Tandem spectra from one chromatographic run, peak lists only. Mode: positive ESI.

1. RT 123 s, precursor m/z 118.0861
MAJOR (above 25% of base peak) at m/z 118.0841.
MINOR (below 25%) at m/z 100.9903.

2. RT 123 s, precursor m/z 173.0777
MAJOR (above 25% of base peak) at m/z 150.0137 173.0770.
MINOR (below 25%) at m/z 84.9599 95.0875 103.9503 131.9301 132.0028 143.9967 157.0144 159.9798.

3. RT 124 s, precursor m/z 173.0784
MAJOR (above 25% of base peak) at m/z 84.9594 150.0086 173.0788.
MINOR (below 25%) at m/z 125.9832 143.9935 153.9641 154.0321 154.9637 162.0075 165.0053 167.9419.

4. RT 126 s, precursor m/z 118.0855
MAJOR (above 25% of base peak) at m/z 118.0847.
MINOR (below 25%) at m/z 90.9467 100.0737 106.9898.

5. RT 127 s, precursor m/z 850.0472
MAJOR (above 25% of base peak) at m/z 808.0027.
MINOR (below 25%) at m/z 177.9943 228.9209 266.9231 431.9495 451.9495 508.3170 543.9819 563.9666 587.9256 590.7671 591.9962 657.4310 675.9899 694.0220 696.0027 809.0037 850.0401.

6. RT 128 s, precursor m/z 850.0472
MAJOR (above 25% of base peak) at m/z 808.0007 850.0463.
MINOR (below 25%) at m/z 151.0161 155.9853 175.9871 243.9397 245.9383 339.9546 360.9353 388.9883 411.9394 431.9447 543.9521 563.9609 675.9870 676.9869 807.9073 808.9973.

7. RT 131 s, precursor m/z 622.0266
MAJOR (above 25% of base peak) at m/z 622.0303.
MINOR (below 25%) at m/z 224.0011 245.9347 247.9169 288.9328 331.9539 332.9347 352.9452 354.9465 412.4529 413.9798 451.8371 455.9842 476.0052 478.9761 558.0095 564.7134 596.9448.

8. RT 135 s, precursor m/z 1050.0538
MAJOR (above 25% of base peak) at m/z 129.0524.
MINOR (below 25%) at m/z 130.0563 130.1590 131.0544 136.0542 427.8540 539.8176 563.6108 677.9801 811.2101 822.7139 853.7056 880.9350 890.6853 943.9849 957.2883 1006.0184 1024.0048.

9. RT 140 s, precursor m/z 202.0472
MAJOR (above 25% of base peak) at m/z 202.0501.
MINOR (below 25%) at m/z 129.0540 140.9074 157.0631 159.9694 164.9738 175.9730 176.9668 178.9664 183.0120 184.9725.

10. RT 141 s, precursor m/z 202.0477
MAJOR (above 25% of base peak) at m/z 202.0459.
MINOR (below 25%) at m/z 146.9626 147.1189 151.0808 159.9450 172.9556 176.0168 177.9582 177.9830 178.9697 190.9641.

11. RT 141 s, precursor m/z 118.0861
MAJOR (above 25% of base peak) at m/z 118.0866.
MINOR (below 25%) at m/z 90.9470.

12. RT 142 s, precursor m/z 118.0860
MAJOR (above 25% of base peak) at m/z 118.0847.
MINOR (below 25%) at m/z 99.0440 104.0343 116.0058.

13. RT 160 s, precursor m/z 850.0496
MAJOR (above 25% of base peak) at m/z 808.0015 850.0450.
MINOR (below 25%) at m/z 135.0002 218.9705 236.9541 245.9264 319.9326 359.9476 427.2588 440.0100 543.9688 563.9713 655.9644 675.9824 716.0936 807.8190 808.9931 829.7402.

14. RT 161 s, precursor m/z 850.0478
MAJOR (above 25% of base peak) at m/z 808.0006 809.0079 850.0488.
MINOR (below 25%) at m/z 224.0278 255.9770 257.9431 320.9132 328.9732 345.7094 543.9702 563.9750 655.9836 675.9809 693.9847 779.1173 807.9317 808.9183 810.0238.

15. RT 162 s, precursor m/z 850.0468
MAJOR (above 25% of base peak) at m/z 807.9983 850.0419.
MINOR (below 25%) at m/z 171.9974 236.9681 251.0746 286.0154 299.9864 319.9340 339.9374 347.0579 563.9684 622.5908 635.9677 655.9683 675.9817 772.3459 807.8997 808.9981.

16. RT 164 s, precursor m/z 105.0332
MAJOR (above 25% of base peak) at m/z 105.0320.
MINOR (below 25%) at m/z 77.0382 78.0437 90.0167 95.0488 102.9692.

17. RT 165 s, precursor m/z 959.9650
MAJOR (above 25% of base peak) at m/z 922.0184 957.9899 959.9614.
MINOR (below 25%) at m/z 175.0341 321.9239 393.0897 427.3719 448.9524 452.9414 457.8271 543.8039 570.0692 621.7806 655.9555 677.9785 832.9169 957.8433 957.8912.

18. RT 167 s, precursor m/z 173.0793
MAJOR (above 25% of base peak) at m/z 84.9604 173.0772.
MINOR (below 25%) at m/z 105.0318 108.9234 114.0502 121.0679 131.9312 143.9979 149.0298 150.0120 158.0124 167.9441 168.0195 168.9696.

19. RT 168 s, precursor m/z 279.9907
MAJOR (above 25% of base peak) at m/z 105.0346 254.0380.
MINOR (below 25%) at m/z 77.0403 84.9605 109.1034 149.0226 150.9916 165.1252 200.9830 205.1041 219.0590 236.0205 237.0177 242.0100 251.9957 252.9490 272.0431 273.0449.

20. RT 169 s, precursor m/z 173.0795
MAJOR (above 25% of base peak) at m/z 173.0809.
MINOR (below 25%) at m/z 84.9563 105.0414 108.9130 125.9687 125.9850 131.9319 132.0021 143.9954 144.9841 149.9419 149.9637 150.0180 155.0123 162.0065 165.0025 168.0173.

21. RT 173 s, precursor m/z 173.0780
MAJOR (above 25% of base peak) at m/z 150.0153 173.0776.
MINOR (below 25%) at m/z 84.9571 88.0146 102.9677 113.9915 128.9946 131.9274 132.0070 138.0954 143.9988 149.9411 155.0111 155.1088 161.9803 162.0041 167.9272 167.9467.

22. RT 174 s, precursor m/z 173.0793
MAJOR (above 25% of base peak) at m/z 150.0120 173.0800.
MINOR (below 25%) at m/z 77.0037 102.9736 106.0373 132.0077 143.9998 149.9951 150.1604 151.0220 154.9407 155.0229 158.9576 171.0287.

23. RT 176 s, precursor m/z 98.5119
MAJOR (above 25% of base peak) at m/z 87.0025 96.0106.

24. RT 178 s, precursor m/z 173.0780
MAJOR (above 25% of base peak) at m/z 173.0790.
MINOR (below 25%) at m/z 125.9688 125.9875 132.0083 149.9603 150.0157 162.0027 165.0058 167.9487 168.0185 171.0368.

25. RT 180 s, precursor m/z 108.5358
MAJOR (above 25% of base peak) at m/z 86.0079 87.0062 96.0120 99.0007.
MINOR (below 25%) at m/z 100.8857.

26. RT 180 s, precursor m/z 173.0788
MAJOR (above 25% of base peak) at m/z 150.0133 173.0779.
MINOR (below 25%) at m/z 84.9574 125.9880 132.0056 146.9772 148.9747 157.9661 165.0069 167.9534 168.0227.

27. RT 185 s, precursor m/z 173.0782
MAJOR (above 25% of base peak) at m/z 150.0152 173.0771.
MINOR (below 25%) at m/z 90.9011 99.0043 112.0380 129.0175 132.0034 140.0441 149.9321 150.9345 151.9336 155.0680 155.1113 156.0237 156.1054 162.0063 163.0031 168.0242.

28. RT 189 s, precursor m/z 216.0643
MAJOR (above 25% of base peak) at m/z 84.9577 116.9969 130.0925 172.9423 175.9960 186.9368 193.0012 202.0188 211.0067.

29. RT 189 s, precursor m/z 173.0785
MAJOR (above 25% of base peak) at m/z 150.0128 173.0808.
MINOR (below 25%) at m/z 86.0585 88.0127 115.0773 125.9851 126.9871 131.9297 134.1168 143.9995 154.9652 165.0525 167.9512.

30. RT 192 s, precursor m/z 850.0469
MAJOR (above 25% of base peak) at m/z 808.0034 809.0128 850.0516.
MINOR (below 25%) at m/z 182.9712 248.0273 295.9355 299.9090 315.8755 317.9418 451.9481 471.9663 523.9692 524.9692 624.6311 655.1431 675.9755 695.9799 807.8988.

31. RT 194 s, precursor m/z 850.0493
MAJOR (above 25% of base peak) at m/z 807.9973 850.0585.
MINOR (below 25%) at m/z 175.9883 194.9639 245.9256 299.9248 359.9654 405.9192 520.9163 563.9611 645.4721 675.6899 675.9814 695.9808 807.4517 807.8015 809.0027 810.0468.

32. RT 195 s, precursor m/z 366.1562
MAJOR (above 25% of base peak) at m/z 190.1216 366.1594.
MINOR (below 25%) at m/z 81.0308 101.0264 160.0761 161.0338 174.0936 175.1015 186.0219 188.1107 232.1405 262.1181 268.0525 285.8883 299.7858 314.1057 325.9313 327.0672.

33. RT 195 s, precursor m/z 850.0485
MAJOR (above 25% of base peak) at m/z 807.9979.
MINOR (below 25%) at m/z 175.9865 266.9143 300.9347 359.9508 425.1133 450.9774 543.9685 657.2251 675.9767 693.0447 695.9873 726.9846 737.0035 808.9964 810.0112 846.9188 850.0546.

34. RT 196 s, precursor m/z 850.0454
MAJOR (above 25% of base peak) at m/z 808.0021.
MINOR (below 25%) at m/z 134.9988 184.8960 245.9353 260.9344 319.0256 431.9536 543.9644 563.9716 655.9969 675.9558 675.9944 693.9850 749.0617 807.6811 808.9501 808.9997 850.0395.

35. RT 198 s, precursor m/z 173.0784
MAJOR (above 25% of base peak) at m/z 150.0161 173.0757.
MINOR (below 25%) at m/z 87.0433 104.0063 122.0188 131.9939 144.9830 147.0468 149.9342 149.9614 166.9480 167.0324 168.0127.

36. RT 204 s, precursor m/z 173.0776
MAJOR (above 25% of base peak) at m/z 86.0979 150.0149 173.0789.
MINOR (below 25%) at m/z 84.9534 122.0158 125.9822 128.1047 132.0018 148.9802 149.9382 149.9895 150.9706 151.0700 161.0367 161.0571 162.0126 166.9840 170.1076.

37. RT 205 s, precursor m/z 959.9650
MAJOR (above 25% of base peak) at m/z 959.9633.
MINOR (below 25%) at m/z 283.1109 321.9214 328.9326 416.9235 430.9243 442.5179 507.9963 565.9718 637.9590 721.2969 780.8505 803.7703 825.9790 904.8444 922.0193 957.9141 958.0061.

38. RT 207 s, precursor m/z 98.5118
MAJOR (above 25% of base peak) at m/z 87.0060 88.0254 90.9491 95.0124 96.0094.
MINOR (below 25%) at m/z 88.9050.

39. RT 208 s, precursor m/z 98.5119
MAJOR (above 25% of base peak) at m/z 87.0045.
MINOR (below 25%) at m/z 90.9460.

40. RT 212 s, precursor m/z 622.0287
MAJOR (above 25% of base peak) at m/z 622.0270.
MINOR (below 25%) at m/z 125.9941 167.9292 220.9348 245.9425 247.9323 272.0408 290.0044 291.9405 311.9541 351.9614 368.9211 398.9172 414.9747 451.1576 455.9738 523.9517 599.5317.

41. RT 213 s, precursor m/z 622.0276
MAJOR (above 25% of base peak) at m/z 622.0293.
MINOR (below 25%) at m/z 135.0048 228.9330 245.9383 246.9249 252.1113 263.9532 266.9830 269.9414 308.9363 393.9877 410.0116 410.1234 415.9641 476.0022 504.8874 540.0122 558.0147.

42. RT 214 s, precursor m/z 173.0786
MAJOR (above 25% of base peak) at m/z 150.0132 173.0771.
MINOR (below 25%) at m/z 76.0383 81.0687 83.0210 102.9687 128.1071 132.0008 132.1013 133.9290 142.9644 143.9908 144.9630 149.9411 149.9649 167.9502 168.0018 168.0227.

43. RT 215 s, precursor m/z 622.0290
MAJOR (above 25% of base peak) at m/z 622.0300.
MINOR (below 25%) at m/z 125.9916 168.0034 241.9473 268.9272 272.0572 277.0315 285.9463 287.9565 289.9503 331.9508 395.9598 398.8803 421.9428 435.9807 456.9092 540.0056 607.1335.

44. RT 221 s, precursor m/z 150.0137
MAJOR (above 25% of base peak) at m/z 150.0153.
MINOR (below 25%) at m/z 89.0615 126.0287 126.9952 128.0061 129.0399 131.9307 131.9996 133.0850 135.9945.

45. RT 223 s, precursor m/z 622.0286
MAJOR (above 25% of base peak) at m/z 622.0248.
MINOR (below 25%) at m/z 110.0657 166.8682 168.0588 244.9219 264.9302 274.0177 291.9337 393.9657 396.4713 455.4586 459.0815 476.0003 523.8737 530.3839 540.0056 575.4320 595.0718.

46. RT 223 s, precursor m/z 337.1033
MAJOR (above 25% of base peak) at m/z 95.0865 115.9615 162.0863 167.0697 184.0651 190.7688 193.8981 200.0113 223.1558 228.9908 231.0445 234.1017 294.1788 296.0726 314.0654 315.0749 331.0010 335.1742.

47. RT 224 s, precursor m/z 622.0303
MAJOR (above 25% of base peak) at m/z 622.0278.
MINOR (below 25%) at m/z 129.9417 170.9618 232.1484 247.9418 249.9882 264.9248 265.9388 291.9341 296.9939 311.8862 322.9087 442.0509 477.9871 479.0069 512.0139 527.0161 577.9393.

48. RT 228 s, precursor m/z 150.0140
MAJOR (above 25% of base peak) at m/z 150.0140.
MINOR (below 25%) at m/z 84.9578 122.0235 131.9310 132.0044 148.0637.

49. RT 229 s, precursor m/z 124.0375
MAJOR (above 25% of base peak) at m/z 124.0381.
MINOR (below 25%) at m/z 80.0499 84.9595 100.0336 113.9620.

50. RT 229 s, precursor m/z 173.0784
MAJOR (above 25% of base peak) at m/z 150.0139 173.0761.
MINOR (below 25%) at m/z 76.0381 120.0404 125.9848 127.0341 137.0945 149.9412 151.1225 151.9378 167.9496 169.9364.

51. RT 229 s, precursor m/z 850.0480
MAJOR (above 25% of base peak) at m/z 807.9996 850.0412.
MINOR (below 25%) at m/z 149.9565 245.9389 318.9214 342.0193 344.1249 440.9871 483.7619 491.0633 523.9537 543.9566 635.9615 655.6179 675.9832 688.2065 807.8664 809.0074.

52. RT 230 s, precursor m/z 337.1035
MAJOR (above 25% of base peak) at m/z 337.1035.
MINOR (below 25%) at m/z 152.1003 197.9916 206.9919 210.0760 219.0369 232.0710 251.9444 274.9119 287.0131 288.0486 301.1914 311.1807 315.9431 319.2673 319.2828 333.1512.

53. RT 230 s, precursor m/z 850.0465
MAJOR (above 25% of base peak) at m/z 807.9988 808.9977 850.0467.
MINOR (below 25%) at m/z 81.0431 148.9615 175.9913 240.0010 245.9341 295.9659 343.9587 359.9435 451.9628 462.0158 468.4705 563.9741 675.9855 693.9873 694.9490.

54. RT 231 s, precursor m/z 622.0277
MAJOR (above 25% of base peak) at m/z 622.0256.
MINOR (below 25%) at m/z 83.0197 199.1233 204.9702 240.9316 269.9326 269.9897 304.1017 393.9588 416.9324 455.9933 477.9704 482.8573 529.4919 540.0131 542.9137 548.6567 613.7751.

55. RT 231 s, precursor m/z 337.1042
MAJOR (above 25% of base peak) at m/z 81.0675 152.0646 155.1061 178.0750 185.0128 185.0370 189.0018 197.1368 199.0277 218.0655 223.1245 241.9388 293.8926 296.9028 314.0957 318.3044 319.2827 330.9257.

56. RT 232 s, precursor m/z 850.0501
MAJOR (above 25% of base peak) at m/z 807.9991 850.0482.
MINOR (below 25%) at m/z 166.0240 249.1375 359.9536 395.9480 431.9475 449.9564 451.9542 508.9821 543.9619 563.9733 599.8691 655.9924 675.9777 681.2526 704.6847 809.0065.

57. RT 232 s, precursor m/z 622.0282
MAJOR (above 25% of base peak) at m/z 622.0309.
MINOR (below 25%) at m/z 233.9357 245.9389 257.0648 298.9041 311.9459 371.1888 373.9687 395.9956 443.0420 448.0693 455.9848 477.9773 528.9289 531.9224 540.0134 559.0611 590.9104.

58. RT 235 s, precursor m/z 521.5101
MAJOR (above 25% of base peak) at m/z 498.5009 507.5015.
MINOR (below 25%) at m/z 132.0211 198.9548 203.0545 250.9952 262.9812 291.9343 396.4820 404.4880 439.9323 443.0789 458.6731 472.0558 499.0108 510.0064 510.5136 519.0087.

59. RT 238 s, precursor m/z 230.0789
MAJOR (above 25% of base peak) at m/z 230.0794.
MINOR (below 25%) at m/z 92.0395 97.9941 114.9728 119.0870 146.9556 156.0023 159.9700 181.9773 185.0527 185.9837 187.0384 187.0651 206.0388 207.9399 207.9649 209.0554 211.9172.

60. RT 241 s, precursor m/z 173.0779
MAJOR (above 25% of base peak) at m/z 150.0128 173.0763.
MINOR (below 25%) at m/z 90.9712 99.0806 100.9856 122.0222 125.9836 126.8296 130.9666 131.9268 132.0068 138.9899 149.9421 151.0164 153.9548 168.0233 168.0405.

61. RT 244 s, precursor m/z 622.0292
MAJOR (above 25% of base peak) at m/z 622.0264.
MINOR (below 25%) at m/z 160.9711 185.0424 242.1492 243.9329 245.9349 246.9228 250.9715 269.9411 289.9568 290.9318 339.0136 393.9701 436.0053 455.9925 477.9877 486.9737 599.5054.

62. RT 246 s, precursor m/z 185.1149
MAJOR (above 25% of base peak) at m/z 185.1154.
MINOR (below 25%) at m/z 119.9885 144.9596 146.9570 157.9819 161.9920 162.0736 163.9409 166.0474 167.0846 167.1046 178.9585 181.1251 181.9594.

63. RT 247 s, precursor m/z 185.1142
MAJOR (above 25% of base peak) at m/z 185.1131.
MINOR (below 25%) at m/z 111.0737 114.9670 144.9697 148.0415 160.9701 161.9726 163.1024 163.9395 164.0143 165.9799 167.1096 181.0119 181.9478.

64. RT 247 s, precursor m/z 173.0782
MAJOR (above 25% of base peak) at m/z 150.0154 173.0805.
MINOR (below 25%) at m/z 74.9319 99.0012 131.9762 132.0036 132.8835 134.9386 143.9921 145.9964 148.9770 151.9445.

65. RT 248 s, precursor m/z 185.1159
MAJOR (above 25% of base peak) at m/z 185.1154.
MINOR (below 25%) at m/z 93.0662 100.9922 113.9642 141.9750 145.9298 163.1162 173.1727 174.9544 174.9718 179.9778 181.1304.

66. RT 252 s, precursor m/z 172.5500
MAJOR (above 25% of base peak) at m/z 131.0483 150.0116 169.0289.
MINOR (below 25%) at m/z 80.9936 86.9541 90.9494 97.9906 113.9588 131.9333 132.0088 132.0430 135.0807 140.0248 149.9367 150.9852 155.0092 167.9534 168.0083.

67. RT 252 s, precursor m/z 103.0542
MAJOR (above 25% of base peak) at m/z 88.0229 97.0281 103.0533.
MINOR (below 25%) at m/z 79.0179 91.0281.

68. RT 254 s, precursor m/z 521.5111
MAJOR (above 25% of base peak) at m/z 507.4979 507.9947.
MINOR (below 25%) at m/z 147.1129 160.0358 227.0226 299.9171 334.7840 368.8460 381.3838 395.4822 423.4642 426.8369 464.5243 482.0631 498.5094 498.9986 507.8219 519.0004.

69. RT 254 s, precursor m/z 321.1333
MAJOR (above 25% of base peak) at m/z 321.1351.
MINOR (below 25%) at m/z 80.9451 133.0270 145.1261 146.9924 202.0578 210.0232 214.0381 217.0094 221.0813 227.0402 243.9651 249.0986 253.0917 263.9053 274.9208 299.9031 319.1566.

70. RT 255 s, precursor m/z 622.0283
MAJOR (above 25% of base peak) at m/z 321.1296 622.0326.
MINOR (below 25%) at m/z 267.9380 274.9340 289.9449 295.1662 321.0646 331.9468 393.9669 398.1410 456.9836 477.9834 483.5803 517.9431 519.5084 531.9664 539.9852 599.1132.

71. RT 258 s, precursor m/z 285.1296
MAJOR (above 25% of base peak) at m/z 285.1304.
MINOR (below 25%) at m/z 138.0555 140.1470 163.1535 171.1149 189.1251 195.9961 196.1736 215.0188 243.0890 249.1667 258.8642 260.9959 263.0526 269.0361 273.0525 283.1919 283.2690.

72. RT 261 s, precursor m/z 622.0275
MAJOR (above 25% of base peak) at m/z 622.0278.
MINOR (below 25%) at m/z 229.9220 241.9523 243.0885 245.9380 274.9332 292.8568 303.9487 311.9539 321.1418 347.0653 367.0185 387.0047 414.0171 520.7708 540.0009 550.4189 596.9922.

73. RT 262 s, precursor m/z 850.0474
MAJOR (above 25% of base peak) at m/z 807.9987 850.0439.
MINOR (below 25%) at m/z 193.9985 245.9356 247.0753 257.9604 319.9414 329.1260 344.0056 504.7461 583.9711 663.0171 675.9592 675.9955 694.6517 743.3590 808.9389 809.0110.

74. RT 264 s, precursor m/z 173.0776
MAJOR (above 25% of base peak) at m/z 150.0143 173.0771.
MINOR (below 25%) at m/z 97.9893 122.0106 122.0294 125.9884 132.0015 133.9250 133.9714 143.9943 146.0370 148.9830 149.9371 160.0312 167.9573 168.0230.

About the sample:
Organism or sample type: Mus musculus
Instrument: maXis
Preparation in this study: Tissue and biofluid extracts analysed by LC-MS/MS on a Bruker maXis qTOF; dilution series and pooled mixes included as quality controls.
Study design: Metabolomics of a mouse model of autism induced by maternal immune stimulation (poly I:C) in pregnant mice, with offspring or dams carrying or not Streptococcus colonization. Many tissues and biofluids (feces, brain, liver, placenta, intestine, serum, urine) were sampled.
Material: urine
Treatment: saline, no Streptococcus
Study: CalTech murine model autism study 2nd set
